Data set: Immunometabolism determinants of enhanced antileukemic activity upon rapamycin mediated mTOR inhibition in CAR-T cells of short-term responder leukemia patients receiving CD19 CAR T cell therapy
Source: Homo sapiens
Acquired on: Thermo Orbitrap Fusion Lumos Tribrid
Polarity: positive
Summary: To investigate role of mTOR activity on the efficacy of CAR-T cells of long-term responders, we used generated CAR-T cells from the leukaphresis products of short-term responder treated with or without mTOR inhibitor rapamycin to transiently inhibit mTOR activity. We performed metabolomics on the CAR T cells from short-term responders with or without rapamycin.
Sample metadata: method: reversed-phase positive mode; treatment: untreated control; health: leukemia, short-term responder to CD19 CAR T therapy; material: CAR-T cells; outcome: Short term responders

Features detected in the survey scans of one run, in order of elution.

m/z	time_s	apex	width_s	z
215.0420	99	2.9e5	5	-
128.0192	99	5.9e5	31	-
373.0806	99	5.3e5	34	-
107.9504	99	3.9e5	20	-
137.1325	100	6.5e5	15	-
174.1489	100	5.1e5	5	-
136.9532	100	5.0e5	8	-
101.0030	101	9.3e5	2	-
491.0138	101	5.1e5	2	-
677.1354	101	4.3e5	3	-
346.0473	101	4.1e5	5	-
1011.1766	101	3.6e5	4	-
358.0680	101	3.1e5	10	-
572.0505	101	3.0e5	3	-
546.1895	101	2.9e5	4	-
252.1682	101	2.0e6	4	1
224.1734	101	2.0e6	5	1
190.9638	101	1.4e6	4	-
287.1834	101	1.3e6	5	-
711.1279	101	1.2e6	4	1
655.1541	101	1.0e6	4	-
262.1286	101	9.4e5	4	-
169.0356	101	8.0e5	4	-
207.9665	101	7.0e5	4	-
291.0648	101	6.9e5	4	-
686.0983	101	5.9e5	4	-
161.9609	101	4.7e5	4	-
164.9481	101	4.6e5	8	-
178.9461	101	3.6e5	3	-
146.9376	101	3.5e5	9	-
632.1271	101	3.4e5	3	-
467.9858	101	3.2e5	4	-
688.1002	101	3.2e5	4	-
113.9637	102	2.2e6	8	1
310.1713	102	1.6e6	5	1
280.1390	102	1.3e6	4	-
542.0683	102	1.2e6	4	-
128.9507	102	1.2e6	5	-
233.0592	102	1.0e6	4	-
174.9915	102	9.9e5	4	-
158.1175	102	9.0e5	4	-
269.1726	102	8.9e5	5	-
159.0138	102	8.6e5	4	-
152.0706	102	7.7e5	5	-
242.1839	102	7.4e5	4	-
189.9560	102	5.9e5	4	-
340.0809	102	5.4e5	4	-
162.0219	102	5.3e5	4	-
247.1402	102	5.1e5	4	-
176.0554	102	4.8e5	5	-
331.9591	102	4.7e5	4	-
198.0373	102	4.6e5	4	-
615.1745	102	4.5e5	4	-
133.9661	102	4.3e5	3	-
338.1018	102	4.2e5	5	-
205.9872	102	3.8e5	4	-
290.0807	102	3.8e5	4	-
104.0528	102	3.6e5	4	-
221.0593	102	3.5e5	5	-
231.0978	102	3.4e5	4	-
142.9818	102	3.3e5	5	-
245.0591	102	3.3e5	4	-
442.0393	102	3.0e5	3	-
251.9927	102	3.0e5	3	-
315.0190	102	2.1e6	4	1
242.9980	102	9.2e5	4	-
140.9871	102	8.7e5	4	-
671.1487	102	8.0e5	4	1
135.0029	102	7.4e5	5	-
159.0277	102	6.5e5	4	-
352.0548	102	5.1e5	5	-
307.0836	102	4.5e5	4	-
270.9928	102	4.2e5	4	-
188.9874	102	3.8e5	5	-
119.0177	102	3.2e5	3	-
314.0226	102	3.1e5	2	-
386.0471	103	1.4e6	7	1
170.9767	103	1.3e6	5	-
230.9827	103	6.7e5	5	-
125.9863	103	6.3e5	20	-
130.9664	103	6.2e5	12	-
322.9643	103	4.9e5	4	-
205.0287	103	4.6e5	4	-
371.0360	103	3.7e5	6	-
159.9691	104	9.9e5	226	-
132.0365	104	4.5e5	2	-
141.0151	105	1.8e6	2	-
130.0243	105	7.3e5	2	-
349.0183	105	3.4e5	3	-
133.0433	106	9.0e5	6	-
235.0154	107	1.8e6	6	1
218.0353	107	1.7e6	7	-
151.0539	107	1.5e6	6	-
160.0320	107	1.3e6	6	-
140.0089	107	9.7e5	6	-
113.0202	107	7.0e5	4	-
129.0182	107	6.9e5	3	-
147.5254	107	5.7e5	7	-
142.0214	107	5.1e5	7	-
417.0695	107	5.0e5	6	-
112.0139	107	4.6e5	5	-
543.9998	107	3.8e5	6	-
114.0265	107	3.5e5	7	-
286.9557	107	3.4e5	9	-
445.0165	107	3.4e5	5	-
130.0245	107	9.7e5	5	-
437.0753	107	8.9e5	7	-
314.0591	107	6.4e5	5	-
348.9554	107	5.4e5	8	-
443.0045	107	5.3e5	5	1
213.0797	107	4.6e5	7	-
150.0477	107	4.5e5	6	-
205.9809	107	4.3e5	9	-
545.0068	107	3.9e5	6	-
444.0280	107	3.9e5	6	-
529.0349	107	3.2e5	6	-
627.1100	107	3.0e5	5	-
296.9840	107	2.9e5	6	-
402.0330	108	1.8e6	6	1
437.0281	108	1.5e6	6	1
216.0329	108	1.1e6	6	2
431.0584	108	5.8e5	7	-
295.0365	108	4.9e5	6	-
265.0343	108	4.8e5	8	-
424.0152	108	4.7e5	7	-
281.0118	108	3.7e5	9	-
242.1172	108	3.7e5	5	-
111.0076	108	2.9e5	7	-
241.0234	108	2.0e6	9	-
247.0076	108	2.0e6	10	1
210.0609	108	1.2e6	7	1
441.9978	108	9.6e5	6	-
411.0685	108	6.3e5	5	1
139.0026	108	4.3e5	6	-
459.0099	108	3.0e5	8	-
398.0079	108	2.9e5	7	1
223.9916	109	4.5e5	8	-
118.0862	110	1.3e6	8	-
303.9581	110	5.5e5	11	-
194.1176	110	5.3e5	25	-
291.9515	110	3.4e5	9	-
182.9852	110	1.6e6	152	-
116.9661	110	7.1e5	8	-
123.0804	110	6.0e5	51	-
122.0964	110	3.4e5	62	-
294.0059	110	3.0e5	7	-
153.0407	111	7.7e5	5	-
140.9821	111	3.0e5	11	-
217.1049	112	4.0e5	37	-
470.1437	112	1.4e6	8	1
312.1114	112	3.5e5	7	-
131.0314	113	5.8e5	4	-
130.0498	114	7.6e5	2	-
193.0681	115	5.2e5	5	2
125.9862	115	6.3e5	4	-
385.1288	115	2.9e5	6	-
129.0522	116	6.2e5	5	-
137.1324	116	5.1e5	3	-
238.9278	116	3.0e5	20	-
128.9507	117	8.4e5	7	-
152.0318	117	9.4e5	2	-
140.9820	117	3.1e5	8	-
130.9663	118	5.5e5	4	-
208.1543	119	1.6e6	5	1
123.0439	119	3.3e5	2	-
259.0925	120	1.5e6	4	1
128.9508	120	1.0e6	5	-
229.9748	120	8.9e5	6	-
246.9775	120	6.0e5	6	-
227.9984	120	6.0e5	6	1
274.9724	120	6.0e5	6	-
281.0744	120	4.9e5	4	-
335.0236	120	4.1e5	6	-
271.0013	120	3.4e5	6	-
137.1324	120	5.1e5	5	-
174.0138	120	3.0e5	5	-
123.0441	122	1.1e6	5	1
147.0441	122	8.5e5	5	1
119.0491	122	6.5e5	3	1
204.0631	122	4.7e5	5	-
190.9931	123	3.0e5	26	-
125.9862	123	6.8e5	7	-
116.9662	124	7.6e5	10	-
135.9453	124	3.6e5	13	-
484.1166	125	6.8e5	7	1
137.9869	125	4.9e5	19	-
128.0193	125	4.8e5	11	-
326.0568	125	3.5e5	7	2
635.1409	125	6.9e5	7	1
137.1324	126	4.7e5	2	-
118.0862	126	1.5e6	19	-
128.9507	126	1.1e6	15	-
125.9862	126	7.2e5	3	-
405.0096	126	5.4e5	40	-
236.9388	126	4.7e5	16	-
151.0353	127	3.7e5	28	-
140.9820	127	3.2e5	7	-
116.9661	128	7.4e5	4	-
130.9664	128	7.0e5	18	-
128.0192	128	4.8e5	13	-
344.1339	129	4.7e5	11	-
105.0484	131	7.8e5	2	-
104.0421	131	5.7e5	2	-
221.9762	131	5.4e5	10	-
263.0025	132	7.8e5	9	-
137.1324	132	5.2e5	5	-
244.0234	132	3.4e5	8	-
179.0166	132	3.4e5	9	-
191.0339	132	5.4e5	9	-
334.0430	132	4.9e5	13	-
305.0422	132	4.3e5	6	-
105.0484	133	2.1e6	4	1
222.9839	133	1.9e6	7	-
104.0421	133	1.7e6	4	1
405.1093	133	1.6e6	5	1
267.0801	133	1.5e6	5	1
218.0049	133	1.4e6	7	1
202.9968	133	1.1e6	8	-
239.9866	133	8.6e5	9	-
395.9989	133	7.1e5	7	1
211.9916	133	6.6e5	7	-
289.0751	133	6.3e5	5	1
235.0078	133	6.0e5	7	-
103.0359	133	5.9e5	5	-
389.1317	133	5.7e5	5	1
344.0275	133	5.4e5	5	-
381.0344	133	5.3e5	7	1
274.9552	133	4.6e5	7	-
328.0328	133	4.3e5	8	-
306.0422	133	3.7e5	6	-
333.9989	133	3.6e5	7	-
339.0486	133	3.2e5	5	-
287.0794	133	3.0e5	5	-
418.0786	133	3.0e5	4	1
167.0229	134	1.4e6	7	1
202.0325	134	8.5e5	10	-
145.0410	134	6.4e5	7	-
298.0227	134	4.9e5	5	-
285.0908	134	4.1e5	5	1
429.0895	134	4.1e5	5	1
340.0563	134	3.3e5	5	-
203.0080	135	3.9e5	5	-
322.0769	135	1.5e6	7	1
181.0262	136	1.2e6	5	-
226.0841	136	8.2e5	5	1
344.0586	136	6.5e5	7	1
132.1018	137	4.0e5	2	-
343.1470	138	6.9e5	6	1
130.9664	139	7.0e5	2	-
198.0873	140	1.5e6	6	1
137.9869	140	5.4e5	19	-
125.9862	141	7.8e5	5	-
128.0192	141	5.2e5	4	-
135.9453	142	5.9e5	9	-
140.9821	142	3.8e5	10	-
139.9633	142	3.4e5	76	-
130.9665	142	6.9e5	5	-
238.9278	142	3.0e5	71	-
389.1116	143	6.8e5	442	-
116.9662	145	8.8e5	14	-
137.1325	145	6.2e5	6	-
135.9453	145	5.2e5	4	-
388.1095	146	1.1e6	8	2
128.0193	148	5.5e5	7	-
123.0804	148	5.4e5	12	-
138.9860	148	5.2e5	22	-
137.1325	149	5.7e5	4	-
137.9869	149	5.2e5	11	-
126.1364	150	5.5e5	3	1
135.9453	151	5.6e5	4	-
128.0192	151	5.4e5	7	-
140.9821	151	3.9e5	6	-
137.1325	153	5.3e5	4	-
125.9862	154	8.3e5	6	-
130.9664	154	7.4e5	6	-
137.1325	155	6.0e5	6	-
268.1041	155	1.4e6	6	1
151.0353	156	3.6e5	110	-
172.9772	156	3.0e5	175	-
130.9665	157	8.4e5	11	-
126.1365	157	5.5e5	16	-
123.0804	157	5.1e5	18	-
130.0080	157	3.1e5	69	-
133.1052	158	2.1e6	6	1
116.9662	158	1.0e6	11	-
128.9508	160	1.1e6	151	-
137.9869	160	5.5e5	6	-
125.9862	163	8.9e5	7	-
137.9869	163	5.5e5	3	-
138.9860	163	5.0e5	9	-
176.9720	163	4.6e5	173	-
116.9662	164	1.0e6	10	-
176.0377	165	1.1e6	9	1
135.9453	167	7.1e5	16	-
137.1325	168	5.4e5	5	-
167.1630	169	5.5e5	7	1
125.9862	170	8.6e5	11	-
130.9664	170	7.3e5	5	-
118.9426	170	3.6e5	38	-
116.9662	171	1.1e6	6	-
137.9869	171	5.9e5	14	-
140.9821	171	4.0e5	24	-
110.0087	173	4.2e5	40	-
130.9664	174	6.6e5	4	-
294.1550	174	7.5e5	27	1
123.0804	176	5.2e5	12	-
128.0193	178	6.0e5	35	-
116.9662	178	1.2e6	5	-
130.9664	178	7.0e5	6	-
126.1365	178	4.0e5	10	-
137.1325	179	5.8e5	7	-
110.0087	179	4.1e5	6	-
125.9862	180	8.9e5	7	-
118.9426	181	4.2e5	9	-
125.9862	182	8.7e5	6	-
140.9820	182	3.7e5	4	-
135.9454	185	8.3e5	13	1
118.9426	185	4.3e5	4	-
116.9662	186	1.3e6	10	-
137.1325	186	6.0e5	6	-
110.0087	186	4.3e5	10	-
269.0881	187	7.6e5	7	1
291.0703	187	4.9e5	7	1
139.9633	188	3.3e5	21	-
118.0862	190	1.5e6	68	-
130.9664	190	7.3e5	19	-
276.1442	190	5.5e5	28	1
138.9860	190	5.1e5	28	-
123.0804	190	4.6e5	6	-
125.9862	192	9.2e5	9	-
140.9821	192	4.4e5	14	-
118.9426	192	5.3e5	9	-
156.9660	194	5.3e5	166	-
123.0804	195	5.2e5	9	-
102.9702	195	3.0e5	2	-
125.9862	197	8.2e5	2	-
116.9662	197	1.3e6	10	-
128.0193	197	6.0e5	9	-
118.9426	199	5.3e5	6	-
126.1365	199	3.3e5	12	-
125.9862	200	9.1e5	10	1
137.1325	200	6.4e5	14	-
138.9860	201	5.3e5	4	-
116.9662	203	1.4e6	6	-
130.9664	203	7.1e5	15	-
137.9868	203	5.7e5	3	-
118.9426	204	6.0e5	5	-
140.9820	204	3.8e5	5	-
137.1325	205	6.2e5	6	-
110.0087	205	4.4e5	7	-
126.1364	207	3.4e5	6	-
137.1325	208	6.1e5	6	-
139.9633	208	3.5e5	118	-
118.9426	208	6.2e5	4	-
128.0192	208	5.9e5	5	-
140.9820	208	3.7e5	5	-
102.9702	208	3.0e5	5	-
125.9862	209	8.0e5	2	-
118.9426	210	6.6e5	2	-
137.9869	210	5.4e5	5	-
107.9504	210	3.1e5	25	-
125.9862	212	9.0e5	4	-
137.9869	213	5.0e5	5	-
116.9662	214	1.4e6	7	-
118.9426	214	6.3e5	4	-
125.9862	216	8.4e5	4	-
217.9596	216	3.1e5	168	-
118.0862	217	1.5e6	31	-
140.9821	217	3.9e5	9	1
130.9664	218	6.9e5	14	-
137.9869	218	5.2e5	8	-
137.1325	219	6.4e5	10	-
118.9426	222	7.6e5	7	-
138.9860	222	5.1e5	26	-
107.9504	222	3.1e5	13	-
102.9702	223	3.6e5	4	-
126.1364	223	3.0e5	10	-
140.9821	224	3.7e5	8	-
116.9662	226	1.6e6	10	-
125.9862	226	9.5e5	16	-
137.9869	226	5.6e5	13	-
110.0087	228	4.1e5	23	-
123.0804	228	4.5e5	9	-
135.9454	229	1.3e6	47	-
140.9821	229	4.1e5	18	-
116.9662	230	1.6e6	4	-
138.9860	230	5.2e5	4	-
130.9664	232	6.5e5	9	-
137.1325	232	6.4e5	11	-
123.0804	232	4.5e5	5	-
118.0862	234	1.3e6	5	-
107.9504	235	3.3e5	9	-
138.9860	235	5.3e5	10	-
116.9662	236	1.6e6	7	-
128.0192	236	6.1e5	12	1
137.1325	239	7.0e5	6	-
130.9664	239	6.3e5	73	-
113.0597	240	2.9e5	13	-
116.9662	241	1.8e6	6	-
110.0087	241	3.9e5	5	-
